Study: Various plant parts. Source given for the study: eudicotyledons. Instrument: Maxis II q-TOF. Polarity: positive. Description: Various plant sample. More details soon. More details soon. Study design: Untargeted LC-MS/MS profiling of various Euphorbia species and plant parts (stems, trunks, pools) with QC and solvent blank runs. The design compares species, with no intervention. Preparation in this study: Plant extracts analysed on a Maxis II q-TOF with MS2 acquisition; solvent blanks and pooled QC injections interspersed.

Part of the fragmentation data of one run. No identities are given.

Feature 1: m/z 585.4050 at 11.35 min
{"mz": [583.3963, 583.3616, 508.3592, 487.2877, 396.2375, 381.1964, 313.1796, 307.1225, 284.1130, 283.1201, 267.1039, 266.0996, 265.1075, 256.1128, 251.1337, 238.1075, 154.0862, 125.1146],
 "intensity": [7.4, 6.3, 11.5, 8.0, 7.6, 10.9, 21.5, 13.1, 100.0, 9.0, 25.4, 59.5, 10.2, 18.3, 6.4, 23.2, 32.2, 6.6]}

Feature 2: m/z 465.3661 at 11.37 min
{"mz": [465.3693, 463.3536, 429.3766, 281.1316, 225.0736, 168.0369, 165.0893, 109.1031],
 "intensity": [100.0, 25.3, 1.5, 1.2, 1.8, 3.1, 9.3, 1.2]}

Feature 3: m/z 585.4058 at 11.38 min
{"mz": [508.3568, 398.2591, 396.2386, 325.1151, 319.1816, 313.1799, 307.1136, 295.1160, 285.1059, 284.1141, 281.1301, 267.1182, 266.1006, 265.1116, 239.1066, 238.1065, 154.0858, 117.0940],
 "intensity": [14.1, 13.9, 26.6, 14.4, 13.2, 52.2, 30.8, 21.2, 27.0, 79.0, 13.5, 25.3, 100.0, 13.0, 16.4, 19.8, 34.9, 17.5]}

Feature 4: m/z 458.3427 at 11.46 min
{"mz": [442.3261, 441.3172, 423.3605, 367.2470, 312.1884, 311.1832, 271.1871, 270.1766, 269.1723, 256.1242, 255.1214, 199.0589, 182.0509, 181.0487, 159.0645, 157.0485, 141.0546, 109.0650],
 "intensity": [4.6, 12.1, 12.0, 6.5, 20.9, 98.1, 10.7, 5.0, 28.9, 15.9, 100.0, 35.2, 9.0, 86.7, 7.0, 39.4, 7.5, 7.6]}

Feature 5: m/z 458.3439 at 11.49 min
{"mz": [442.3232, 441.3185, 367.2444, 312.1865, 311.1834, 271.1883, 269.1725, 256.1244, 255.1212, 199.0589, 182.0520, 181.0486, 159.0643, 157.0489, 141.0538, 109.0650],
 "intensity": [4.4, 14.9, 8.8, 17.5, 87.1, 12.6, 21.9, 14.6, 100.0, 28.2, 8.8, 78.3, 8.6, 26.3, 11.0, 7.5]}

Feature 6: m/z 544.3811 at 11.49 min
{"mz": [482.3846, 468.3396, 467.3352, 411.2717, 357.2266, 356.2132, 355.2103, 337.1997, 299.1478, 282.1397, 281.1360, 263.1237, 245.1006, 226.0768, 225.0741, 207.0648, 185.0796, 179.0691],
 "intensity": [9.8, 7.8, 29.3, 14.3, 9.3, 12.6, 56.0, 6.5, 17.8, 9.5, 56.1, 7.8, 20.7, 10.9, 100.0, 14.1, 53.3, 7.0]}

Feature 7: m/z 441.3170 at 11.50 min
{"mz": [425.3737, 424.3632, 423.3570, 312.1828, 311.1834, 271.1902, 256.1240, 255.1212, 200.0624, 199.0586, 182.0503, 181.0479, 159.0643, 153.0550, 141.0557, 109.0648],
 "intensity": [4.2, 5.4, 17.1, 5.4, 24.0, 5.2, 9.9, 55.6, 4.4, 35.0, 11.3, 100.0, 5.9, 4.3, 8.6, 10.4]}

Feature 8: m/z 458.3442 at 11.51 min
{"mz": [442.3204, 441.3195, 367.2466, 312.1859, 311.1833, 271.1888, 269.1726, 256.1236, 255.1217, 199.0588, 182.0521, 181.0487, 159.0637, 157.0490, 141.0539, 109.0653],
 "intensity": [4.4, 12.7, 9.7, 10.3, 54.2, 17.7, 11.6, 16.0, 100.0, 25.6, 7.3, 70.9, 11.0, 13.1, 15.3, 5.9]}

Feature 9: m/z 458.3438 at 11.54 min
{"mz": [441.3184, 367.2456, 311.1834, 271.1885, 256.1241, 255.1212, 199.0590, 182.0511, 181.0481, 159.0638, 157.0484, 141.0537, 109.0647],
 "intensity": [7.3, 10.0, 19.0, 18.9, 14.5, 100.0, 23.3, 7.5, 67.6, 14.9, 4.7, 18.7, 6.5]}

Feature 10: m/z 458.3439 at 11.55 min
{"mz": [443.3322, 441.3191, 367.2448, 311.1831, 271.1883, 256.1238, 255.1214, 199.0586, 182.0517, 181.0486, 159.0640, 141.0541, 109.0641],
 "intensity": [4.2, 9.5, 12.4, 15.3, 19.3, 14.4, 100.0, 22.3, 5.8, 60.3, 11.9, 14.3, 4.2]}

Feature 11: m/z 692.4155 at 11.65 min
{"mz": [692.4216, 447.1940],
 "intensity": [100.0, 1.6]}

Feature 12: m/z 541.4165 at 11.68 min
{"mz": [524.3912, 467.3365, 450.3199, 448.2996, 395.2611, 394.2559, 355.2113, 339.1980, 338.1939, 336.1779, 282.1320, 280.1152, 265.1242, 264.1220, 262.1059, 243.0851, 183.0641, 165.0526],
 "intensity": [8.4, 8.8, 8.2, 7.1, 12.2, 46.1, 11.1, 17.0, 84.5, 18.6, 31.5, 8.5, 14.8, 100.0, 14.9, 35.4, 55.6, 9.4]}

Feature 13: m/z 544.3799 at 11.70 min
{"mz": [467.3339, 411.2748, 395.2594, 355.2097, 339.1978, 338.1944, 295.1864, 282.1324, 281.1385, 265.1237, 264.1212, 244.0876, 243.0849, 225.0743, 201.0752, 184.0681, 183.0644, 165.0527],
 "intensity": [9.5, 5.8, 4.7, 19.0, 9.2, 5.4, 4.6, 4.7, 7.9, 12.8, 10.9, 9.1, 83.7, 7.7, 7.9, 7.4, 100.0, 14.9]}

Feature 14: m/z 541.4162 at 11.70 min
{"mz": [450.3159, 395.2622, 394.2575, 392.2467, 355.2101, 339.1978, 338.1950, 336.1786, 282.1325, 281.1352, 280.1166, 265.1241, 264.1220, 262.1075, 243.0847, 192.1396, 183.0639, 165.0545],
 "intensity": [6.1, 13.4, 37.6, 8.9, 16.6, 18.2, 86.4, 14.6, 32.0, 6.1, 7.7, 12.7, 100.0, 25.0, 44.1, 8.6, 58.8, 10.5]}

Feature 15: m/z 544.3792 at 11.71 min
{"mz": [467.3331, 395.2644, 356.2114, 355.2102, 339.1972, 338.1935, 281.1371, 265.1244, 264.1216, 244.0883, 243.0846, 225.0747, 201.0752, 185.0797, 184.0672, 183.0647, 165.0538, 137.0590],
 "intensity": [10.5, 4.5, 4.2, 22.2, 7.3, 5.0, 14.3, 9.4, 14.1, 10.1, 79.0, 8.4, 7.3, 5.3, 8.9, 100.0, 12.9, 7.1]}

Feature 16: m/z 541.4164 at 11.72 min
{"mz": [524.3936, 450.3176, 395.2598, 394.2563, 392.2423, 339.1979, 338.1934, 336.1782, 283.1384, 282.1316, 281.1363, 265.1241, 264.1219, 262.1072, 243.0850, 192.1346, 183.0636, 165.0521],
 "intensity": [7.0, 6.6, 12.8, 39.0, 8.5, 19.0, 72.6, 12.2, 7.9, 27.1, 8.3, 18.4, 100.0, 17.3, 41.3, 8.9, 42.2, 7.1]}

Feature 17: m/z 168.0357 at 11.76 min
{"mz": [168.0363, 157.9773, 151.0947, 151.0106, 150.0693, 141.0665, 139.1019, 125.0861, 124.0921, 121.0704, 119.9379, 111.0444, 109.0675, 109.0011, 95.0471, 82.0246],
 "intensity": [52.2, 4.5, 41.4, 100.0, 15.5, 7.2, 10.5, 14.6, 8.5, 6.2, 4.5, 5.8, 7.7, 16.6, 10.1, 18.4]}

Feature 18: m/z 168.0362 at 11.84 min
{"mz": [168.0368, 152.0137, 151.0976, 151.0925, 151.0112, 150.0764, 149.0820, 146.8599, 133.1056, 128.0405, 127.0841, 126.1045, 126.0889, 125.0900, 124.0924, 109.0654, 109.0024, 93.0714],
 "intensity": [95.5, 5.9, 28.0, 22.8, 100.0, 5.8, 10.7, 6.8, 8.4, 5.5, 6.8, 9.0, 6.6, 13.8, 8.9, 14.0, 9.4, 5.6]}

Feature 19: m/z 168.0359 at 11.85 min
{"mz": [168.0369, 152.0994, 151.1106, 151.0380, 151.0091, 150.1202, 150.0706, 140.1145, 125.0921, 125.0730, 124.0879, 122.1075, 121.1013, 110.0602, 109.0843, 108.9969, 108.0467, 82.0272],
 "intensity": [58.8, 5.8, 6.2, 15.2, 100.0, 6.6, 18.9, 6.2, 20.2, 6.5, 7.9, 6.2, 8.6, 5.4, 8.3, 15.0, 8.1, 7.5]}

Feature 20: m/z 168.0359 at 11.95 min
{"mz": [168.0372, 152.0119, 151.0949, 151.0573, 151.0103, 142.1175, 141.9319, 140.0789, 139.0105, 133.0846, 127.0501, 125.0917, 125.0718, 124.0860, 111.0423, 104.0042, 82.0306, 78.9315],
 "intensity": [51.7, 6.0, 29.7, 7.5, 100.0, 6.1, 4.2, 5.6, 4.7, 4.3, 5.6, 5.8, 7.5, 16.4, 6.0, 4.2, 6.1, 4.5]}

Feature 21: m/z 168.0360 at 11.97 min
{"mz": [168.0349, 163.9694, 152.0942, 151.0934, 151.0114, 150.0668, 145.9575, 144.9697, 144.0020, 142.9900, 126.1041, 125.0891, 124.0854, 121.1010, 109.0592, 108.9990, 98.0706, 82.0288],
 "intensity": [53.8, 6.9, 8.2, 29.9, 100.0, 17.2, 4.9, 6.1, 7.2, 8.1, 16.7, 17.9, 18.3, 7.4, 8.2, 10.2, 8.2, 6.9]}

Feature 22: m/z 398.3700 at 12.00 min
{"mz": [339.3430, 338.3401, 321.3132, 303.3020],
 "intensity": [26.3, 100.0, 15.4, 5.4]}

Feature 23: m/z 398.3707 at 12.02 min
{"mz": [339.3434, 338.3407, 322.3181, 321.3143, 303.3033],
 "intensity": [28.3, 100.0, 4.1, 16.0, 6.3]}

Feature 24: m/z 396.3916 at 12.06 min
{"mz": [339.3432, 338.3395, 321.3123, 303.3022],
 "intensity": [14.7, 100.0, 15.3, 6.4]}

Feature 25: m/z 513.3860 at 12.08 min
{"mz": [496.3715, 495.3647, 365.2356, 295.1661, 254.1094, 253.1044, 236.1008, 235.0947, 161.0949],
 "intensity": [4.1, 10.2, 4.1, 4.9, 12.5, 100.0, 4.7, 19.3, 4.4]}

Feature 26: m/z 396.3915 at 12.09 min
{"mz": [339.3418, 338.3397, 321.3120, 303.3021],
 "intensity": [15.1, 100.0, 15.4, 5.1]}

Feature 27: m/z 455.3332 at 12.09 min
{"mz": [441.3701, 423.3611, 284.1924, 283.1878, 259.2045, 247.2043, 229.1957, 172.0660, 171.0636, 154.0585, 153.0536],
 "intensity": [26.1, 30.1, 12.6, 45.2, 7.5, 18.6, 5.0, 4.9, 58.6, 5.8, 100.0]}

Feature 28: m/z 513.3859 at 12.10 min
{"mz": [496.3773, 495.3693, 494.4180, 385.2488, 367.2517, 360.3160, 349.2378, 338.3424, 255.1201, 254.1040, 253.1035, 237.1091, 235.0920, 225.1499, 176.0904, 137.1285, 133.0914, 83.0544],
 "intensity": [10.2, 14.6, 10.2, 15.1, 25.8, 12.5, 12.4, 14.2, 28.6, 18.0, 100.0, 23.7, 32.9, 10.7, 12.9, 10.4, 10.1, 11.1]}

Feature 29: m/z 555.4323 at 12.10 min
{"mz": [369.2249, 367.2631, 366.2609, 257.0998, 255.1393, 254.1362, 239.0905, 237.1292, 236.1261, 208.1321, 197.0798, 181.1212],
 "intensity": [5.7, 6.8, 37.3, 7.5, 5.8, 39.4, 4.4, 13.6, 100.0, 4.7, 20.8, 8.4]}

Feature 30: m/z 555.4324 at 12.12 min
{"mz": [367.2658, 366.2622, 255.1391, 254.1366, 252.1223, 239.0903, 237.1293, 236.1272, 234.1080, 208.1319, 197.0764, 181.1204],
 "intensity": [11.1, 40.4, 6.1, 46.3, 6.6, 4.2, 15.4, 100.0, 4.6, 4.4, 5.7, 8.8]}

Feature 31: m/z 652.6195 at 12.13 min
{"mz": [650.4059, 339.3433, 338.3386, 338.2747, 337.2696, 321.3138, 316.2910, 315.2877, 204.1662, 203.1628, 114.1371, 113.1324, 92.0438, 91.0400, 73.0306, 71.0887],
 "intensity": [5.6, 9.8, 35.0, 12.2, 40.1, 5.5, 7.2, 41.0, 14.7, 100.0, 4.1, 41.6, 6.5, 83.8, 8.6, 5.1]}

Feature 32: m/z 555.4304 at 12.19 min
{"mz": [406.2577, 369.2271, 367.2669, 366.2633, 351.1990, 350.1951, 294.1335, 277.1255, 276.1222, 255.1412, 254.1368, 252.1219, 237.1306, 236.1274, 234.1103, 204.1383, 197.0807, 181.1213],
 "intensity": [6.0, 5.1, 9.3, 47.3, 8.5, 19.2, 9.7, 7.0, 26.7, 5.8, 48.5, 18.7, 14.1, 100.0, 9.2, 7.3, 14.0, 9.9]}

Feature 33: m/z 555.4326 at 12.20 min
{"mz": [406.2576, 369.2244, 367.2651, 366.2631, 351.1997, 350.1961, 294.1337, 277.1275, 276.1218, 257.1006, 255.1403, 254.1376, 252.1206, 237.1284, 236.1269, 204.1380, 197.0792, 181.1218],
 "intensity": [8.0, 8.0, 10.1, 41.6, 6.5, 15.5, 7.9, 6.5, 27.1, 7.7, 5.8, 37.3, 15.9, 14.8, 100.0, 9.7, 23.7, 7.7]}

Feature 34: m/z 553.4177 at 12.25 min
{"mz": [536.3986, 462.3276, 407.2620, 406.2577, 366.2635, 351.1988, 350.1936, 295.1377, 294.1320, 277.1260, 276.1206, 254.1359, 252.1222, 236.1258, 234.1107, 204.1375, 202.1207, 174.1272],
 "intensity": [6.1, 7.3, 10.8, 37.3, 12.1, 15.5, 73.0, 7.0, 41.6, 18.1, 100.0, 12.1, 14.9, 29.1, 19.2, 27.1, 4.2, 4.8]}

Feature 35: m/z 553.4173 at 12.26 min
{"mz": [536.3952, 462.3207, 407.2630, 406.2557, 364.2468, 351.1973, 350.1959, 295.1347, 294.1327, 277.1250, 276.1217, 254.1378, 252.1216, 236.1252, 235.1152, 234.1097, 205.1402, 204.1378],
 "intensity": [8.3, 5.9, 10.1, 42.6, 5.8, 18.8, 84.2, 6.7, 51.5, 16.3, 100.0, 9.3, 20.0, 12.9, 7.7, 47.9, 5.6, 25.9]}

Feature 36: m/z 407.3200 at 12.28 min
{"mz": [405.3277, 348.2912, 347.2914, 294.1650, 167.0684, 83.0252],
 "intensity": [4.9, 26.7, 100.0, 10.2, 9.6, 5.7]}

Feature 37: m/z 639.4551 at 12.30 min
{"mz": [562.4125, 506.3394, 451.2863, 450.2815, 394.2199, 377.2143, 376.2076, 340.1721, 338.1581, 321.1528, 320.1472, 302.1387, 280.1526, 278.1366, 274.1435, 260.1295, 256.1339, 234.1450],
 "intensity": [6.6, 7.6, 5.5, 30.5, 7.3, 9.7, 39.5, 5.2, 8.2, 19.9, 100.0, 10.8, 20.9, 25.1, 9.7, 5.1, 8.0, 5.3]}

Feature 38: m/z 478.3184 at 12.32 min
{"mz": [478.3214, 417.2971, 365.1919, 189.0754, 173.0714, 172.0672, 171.0648, 153.0537],
 "intensity": [100.0, 2.5, 2.9, 1.5, 1.5, 2.1, 21.2, 9.3]}

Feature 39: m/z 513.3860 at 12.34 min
{"mz": [513.3881, 511.3845, 452.3763, 451.3751, 432.2799, 413.2578, 395.3179, 322.1987, 313.1662, 293.1649, 284.1975, 283.1902, 277.1554, 209.0908, 189.0736, 171.0658, 153.0562, 117.0997],
 "intensity": [81.1, 17.8, 20.2, 66.7, 5.8, 8.8, 10.9, 5.0, 6.3, 6.0, 5.8, 21.9, 7.6, 7.9, 4.6, 100.0, 40.8, 9.8]}

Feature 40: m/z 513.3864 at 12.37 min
{"mz": [513.3907, 511.3864, 457.3742, 452.3832, 451.3780, 395.3142, 353.2833, 313.1759, 295.1652, 293.1786, 283.1871, 257.1935, 195.1199, 176.0588, 171.1013, 171.0671, 153.0569, 135.0779],
 "intensity": [59.8, 16.7, 5.7, 62.9, 100.0, 11.3, 6.4, 7.8, 5.3, 5.3, 45.9, 5.9, 5.5, 8.0, 6.7, 91.7, 13.0, 5.1]}

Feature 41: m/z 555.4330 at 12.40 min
{"mz": [366.2630, 276.1230, 255.1411, 254.1377, 252.1216, 236.1265, 234.1110],
 "intensity": [7.4, 4.1, 16.4, 100.0, 7.8, 18.3, 8.1]}

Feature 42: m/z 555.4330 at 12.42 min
{"mz": [366.2614, 255.1406, 254.1377, 252.1221, 236.1265, 234.1108],
 "intensity": [8.6, 16.7, 100.0, 4.1, 18.5, 4.2]}

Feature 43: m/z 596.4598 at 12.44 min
{"mz": [594.5886, 594.3699, 537.2496, 414.2599, 413.2545, 397.4046, 397.3950, 354.1875, 354.1709, 295.1612, 279.1184, 254.1359, 236.1510, 227.1020, 225.1234, 209.1475, 206.0920, 165.1157],
 "intensity": [15.3, 44.3, 49.6, 15.0, 14.3, 18.6, 23.2, 23.1, 21.4, 16.0, 36.9, 100.0, 17.5, 15.3, 25.5, 12.9, 13.3, 17.1]}

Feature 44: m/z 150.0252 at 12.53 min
{"mz": [150.0259, 122.0317, 121.0295, 111.0425],
 "intensity": [100.0, 7.6, 28.3, 1.6]}

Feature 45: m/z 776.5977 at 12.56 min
{"mz": [392.2867, 391.2831, 370.3023, 369.2990, 280.1612, 279.1570, 261.1470, 258.1761, 257.1729, 239.1627, 167.0333, 150.0259, 149.0230, 145.0491, 128.0419, 127.0390, 113.1327, 71.0883],
 "intensity": [24.5, 92.4, 26.6, 100.0, 4.4, 31.4, 11.6, 6.2, 38.1, 12.7, 40.2, 7.8, 97.0, 39.7, 4.6, 59.2, 33.9, 4.2]}

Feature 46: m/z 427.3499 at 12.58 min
{"mz": [425.3849, 409.3681, 393.3661, 392.3568, 391.3569, 391.2779, 373.3476, 324.3228, 317.2885, 296.1674, 265.2500, 235.1794, 191.1724, 163.1505, 145.0513, 109.1000, 83.0860],
 "intensity": [5.4, 13.5, 6.7, 33.3, 100.0, 4.3, 7.5, 10.1, 4.0, 5.4, 4.4, 4.2, 6.5, 5.1, 4.4, 5.7, 4.4]}

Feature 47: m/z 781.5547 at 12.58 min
{"mz": [414.2687, 413.2656, 392.2841, 391.2809],
 "intensity": [26.9, 100.0, 24.5, 95.7]}

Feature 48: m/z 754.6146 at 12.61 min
{"mz": [370.3025, 369.2996, 258.1768, 257.1737, 239.1629, 145.0496, 128.0417, 127.0392, 113.1328, 99.0445],
 "intensity": [24.2, 100.0, 4.9, 33.9, 12.8, 37.9, 4.4, 57.4, 8.4, 4.6]}

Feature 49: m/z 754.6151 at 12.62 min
{"mz": [370.3018, 369.2992, 258.1766, 257.1734, 239.1626, 145.0494, 127.0392, 113.1328],
 "intensity": [24.6, 100.0, 5.0, 33.8, 12.8, 35.3, 51.2, 7.6]}

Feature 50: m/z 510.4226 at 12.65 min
{"mz": [510.4256, 508.3763, 477.4396, 471.2642, 469.3744, 452.3781, 451.3664, 392.2936, 391.2756, 322.2397, 283.1697, 228.1164, 211.1085, 210.1104, 145.1038, 89.0623, 83.0331, 83.0228],
 "intensity": [85.4, 20.4, 24.0, 15.7, 16.5, 32.2, 28.4, 16.6, 75.2, 34.9, 18.3, 89.7, 16.3, 100.0, 19.2, 20.4, 21.3, 25.9]}

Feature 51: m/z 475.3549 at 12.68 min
{"mz": [475.3572, 473.3405, 417.2502, 415.2603, 414.2652, 413.2637, 361.1944, 284.1931, 283.1866, 233.0775, 173.0695, 172.0680, 171.0639, 97.0318],
 "intensity": [100.0, 17.8, 3.3, 3.3, 15.0, 23.5, 4.4, 8.3, 6.5, 4.2, 5.6, 41.5, 79.9, 3.7]}

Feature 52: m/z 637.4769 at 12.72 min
{"mz": [637.4774, 578.4606, 577.4587, 553.4252, 525.3527, 507.3384, 465.3332, 447.3210, 424.2881, 423.2835, 381.2748, 364.2681, 363.2603, 353.2054, 336.1992, 335.1948, 317.1847, 289.1877],
 "intensity": [59.6, 11.2, 35.4, 13.1, 16.5, 12.3, 22.4, 17.6, 19.5, 72.2, 27.2, 13.2, 40.1, 15.7, 18.3, 100.0, 58.5, 12.9]}

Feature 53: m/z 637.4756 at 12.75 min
{"mz": [637.4798, 578.4583, 577.4557, 525.3509, 465.3285, 447.3195, 424.2854, 423.2831, 381.2702, 377.2053, 363.2630, 353.2070, 336.1976, 335.1942, 318.1877, 317.1849, 289.1895, 269.1486],
 "intensity": [27.8, 15.8, 32.0, 8.3, 20.7, 17.3, 9.1, 26.6, 9.3, 9.2, 16.0, 14.8, 25.2, 100.0, 10.0, 52.7, 10.1, 6.3]}

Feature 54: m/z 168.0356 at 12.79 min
{"mz": [151.9986, 151.1444, 151.0900, 151.0467, 151.0103, 150.0660, 140.0648, 125.0815, 124.0832, 123.0513, 111.0799, 109.0010, 101.0596, 93.0711, 91.0533, 86.0631, 82.0288, 70.0323],
 "intensity": [10.5, 12.5, 41.7, 10.4, 100.0, 31.0, 6.3, 26.2, 9.0, 8.2, 15.0, 8.4, 11.3, 6.2, 10.2, 10.8, 10.4, 13.0]}

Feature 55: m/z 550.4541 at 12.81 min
{"mz": [550.4534, 535.4630, 533.4280, 421.3040, 403.2924, 310.1821, 309.1797, 292.1732, 291.1690, 281.1832, 264.1766, 263.1745, 252.1240, 234.1102, 219.1846],
 "intensity": [11.1, 5.0, 7.0, 6.3, 5.8, 5.8, 31.6, 16.7, 100.0, 4.6, 8.2, 37.2, 6.8, 5.9, 5.3]}

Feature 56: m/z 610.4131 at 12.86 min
{"mz": [610.4153, 354.1742, 353.1710, 173.0566],
 "intensity": [33.3, 22.2, 100.0, 5.0]}

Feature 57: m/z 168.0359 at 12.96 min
{"mz": [168.0388, 153.0837, 151.0809, 151.0477, 151.0120, 150.0806, 149.0282, 141.0546, 135.0801, 127.0770, 126.0708, 125.1083, 125.0875, 124.0832, 123.0845, 109.0737, 109.0010, 72.9124],
 "intensity": [35.3, 8.2, 9.8, 23.1, 100.0, 17.1, 8.2, 8.9, 7.3, 8.8, 22.1, 6.1, 42.7, 18.4, 14.0, 10.2, 5.3, 11.9]}

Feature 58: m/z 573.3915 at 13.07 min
{"mz": [573.3963, 512.3654, 460.2738, 383.2390, 297.1339, 283.1129, 271.1151, 269.1438, 268.1475, 267.1442, 266.1364, 253.1055, 248.1257, 230.1103, 226.0819, 225.0754, 220.1321, 202.1207],
 "intensity": [100.0, 3.8, 1.9, 1.9, 2.1, 2.9, 6.9, 1.9, 2.9, 1.7, 18.1, 5.1, 6.9, 1.7, 1.6, 6.9, 1.9, 2.9]}

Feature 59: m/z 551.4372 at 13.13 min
{"mz": [551.4423, 468.3918, 467.3818, 440.3317, 439.3176, 422.3058, 421.3084, 393.3156, 364.2461, 356.2680, 355.2591, 338.2427, 337.2481, 252.1218, 243.1340, 234.1129, 225.1234, 179.1158],
 "intensity": [100.0, 3.3, 16.1, 3.7, 23.2, 5.9, 15.5, 2.5, 6.3, 3.4, 11.7, 6.2, 45.5, 8.7, 3.5, 6.5, 12.9, 4.4]}

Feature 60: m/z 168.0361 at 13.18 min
{"mz": [168.0367, 151.0848, 151.0113, 150.0688, 126.0907, 126.0679, 125.9769, 125.0860, 125.0549, 124.0854, 109.0758, 109.0028, 105.0345, 96.0458, 85.9985],
 "intensity": [34.8, 11.8, 100.0, 10.8, 4.3, 22.7, 6.6, 40.2, 4.6, 5.9, 4.0, 19.8, 6.5, 4.2, 7.2]}

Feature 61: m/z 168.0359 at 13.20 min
{"mz": [168.0348, 152.0991, 151.0134, 150.0687, 149.0768, 126.0911, 126.0682, 125.0915, 110.8559, 109.0779, 109.0363, 108.9984, 107.0487, 100.8699, 95.0510, 94.0632, 90.9073, 79.0181],
 "intensity": [62.8, 4.2, 100.0, 5.4, 4.1, 9.5, 10.0, 17.8, 4.2, 5.1, 5.7, 14.5, 5.1, 4.8, 5.6, 8.1, 4.1, 5.6]}

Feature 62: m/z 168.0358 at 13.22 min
{"mz": [168.0383, 152.9436, 152.0158, 151.0989, 151.0125, 144.0045, 137.1396, 127.0972, 126.0662, 125.0905, 124.0886, 109.0800, 108.9999, 108.0568, 99.1286, 89.0618, 81.0882],
 "intensity": [56.4, 4.0, 5.6, 8.5, 100.0, 5.5, 5.5, 4.7, 4.4, 24.1, 19.1, 4.7, 6.4, 4.5, 5.9, 11.0, 4.5]}

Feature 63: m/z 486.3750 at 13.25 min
{"mz": [469.3503, 453.3708, 437.3239, 339.2153, 325.1983, 228.0929, 227.0906, 214.0811, 213.0747, 199.0934, 199.0603, 196.0678, 195.0641, 185.0814, 181.0491, 167.0690, 149.1322, 149.0618],
 "intensity": [24.0, 13.7, 11.7, 16.4, 30.3, 8.6, 84.4, 10.0, 100.0, 6.8, 8.6, 5.5, 38.7, 15.4, 16.4, 8.3, 6.0, 5.2]}

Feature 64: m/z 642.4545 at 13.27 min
{"mz": [453.2856, 393.2618, 341.1575, 300.1492, 299.1480, 282.1392, 281.1371, 263.1265, 235.1325],
 "intensity": [7.6, 8.3, 8.6, 6.3, 42.8, 22.7, 100.0, 17.4, 22.1]}

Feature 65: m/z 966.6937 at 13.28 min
{"mz": [949.6955, 948.6929, 789.6423, 788.6380, 787.6417, 786.6384, 770.6273, 769.6312, 768.6267, 261.2207],
 "intensity": [5.0, 8.3, 9.3, 32.9, 51.2, 100.0, 7.3, 10.4, 23.4, 5.1]}

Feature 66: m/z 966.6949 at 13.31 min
{"mz": [949.6901, 948.6888, 789.6405, 788.6361, 787.6415, 786.6379, 770.6270, 769.6296, 768.6273, 261.2220],
 "intensity": [4.9, 8.6, 7.8, 33.6, 50.1, 100.0, 7.9, 10.8, 24.3, 4.5]}

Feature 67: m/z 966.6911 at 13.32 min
{"mz": [948.6913, 789.6382, 788.6389, 787.6403, 786.6385, 770.6286, 769.6263, 768.6259, 261.2192],
 "intensity": [7.0, 9.2, 29.8, 52.5, 100.0, 6.1, 10.0, 25.1, 5.4]}

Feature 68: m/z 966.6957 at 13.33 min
{"mz": [948.6854, 789.6434, 788.6378, 787.6425, 786.6383, 770.6303, 769.6262, 768.6254],
 "intensity": [7.5, 8.6, 37.1, 49.2, 100.0, 6.1, 10.5, 22.5]}

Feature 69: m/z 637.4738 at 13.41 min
{"mz": [637.4800, 579.4733, 578.4581, 577.4548, 553.4229, 525.3515, 507.3451, 465.3313, 424.2882, 423.2840, 381.2744, 363.2606, 353.2068, 335.2006, 311.1599, 269.1456, 251.1355, 223.1404],
 "intensity": [59.5, 5.9, 25.6, 69.9, 12.9, 14.5, 14.1, 19.7, 23.5, 100.0, 20.0, 14.3, 12.0, 6.1, 6.8, 8.9, 9.3, 11.5]}

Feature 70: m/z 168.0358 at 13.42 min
{"mz": [168.0336, 162.9426, 151.0943, 151.0565, 151.0110, 150.0663, 140.9932, 133.0547, 127.0479, 125.0829, 124.1097, 110.0578, 109.0778, 101.0656, 92.9024, 89.0557, 84.0466, 82.0288],
 "intensity": [26.3, 4.6, 16.1, 6.6, 100.0, 19.2, 8.4, 8.3, 5.6, 29.3, 7.1, 7.4, 5.6, 7.9, 9.1, 5.2, 9.5, 8.9]}

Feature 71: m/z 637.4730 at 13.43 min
{"mz": [637.4768, 579.4648, 578.4597, 577.4594, 553.4197, 525.3536, 507.3387, 466.3353, 465.3357, 424.2863, 423.2838, 381.2722, 363.2613, 353.2059, 335.1939, 269.1459, 251.1375, 223.1430],
 "intensity": [36.8, 7.2, 44.8, 100.0, 7.6, 7.9, 14.2, 8.4, 25.5, 14.1, 54.5, 15.0, 10.5, 22.2, 10.3, 7.7, 6.9, 8.9]}

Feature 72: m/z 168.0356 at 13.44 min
{"mz": [168.0380, 151.1005, 151.0113, 150.0656, 148.9967, 127.1040, 127.0121, 126.0819, 125.0808, 124.0844, 122.1006, 112.0900, 110.0412, 109.0670, 109.0385, 108.9996, 106.0454, 89.0595],
 "intensity": [76.4, 17.4, 100.0, 29.9, 12.0, 10.1, 8.3, 8.9, 28.6, 12.0, 8.1, 7.7, 10.7, 18.7, 10.2, 19.5, 10.5, 7.7]}

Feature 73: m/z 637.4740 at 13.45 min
{"mz": [637.4755, 635.4215, 579.4609, 578.4612, 577.4564, 507.3443, 466.3306, 465.3311, 424.2845, 423.2828, 381.2739, 363.2662, 355.1765, 354.1724, 353.2054, 335.1942, 269.1462, 223.1430],
 "intensity": [23.8, 13.9, 7.7, 40.0, 100.0, 9.9, 9.2, 32.7, 11.3, 44.8, 9.8, 7.7, 6.4, 7.3, 19.2, 13.9, 11.1, 16.1]}

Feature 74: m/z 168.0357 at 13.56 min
{"mz": [168.0348, 152.0502, 151.1104, 151.0660, 151.0094, 141.0595, 140.1261, 127.0682, 126.0552, 125.0890, 124.0870, 123.0779, 122.1051, 122.0656, 109.0759, 98.0806, 82.0287, 81.9263],
 "intensity": [61.3, 6.6, 7.7, 14.1, 100.0, 7.3, 8.3, 6.1, 7.7, 27.9, 24.4, 6.2, 7.7, 6.0, 6.6, 6.8, 25.5, 7.7]}
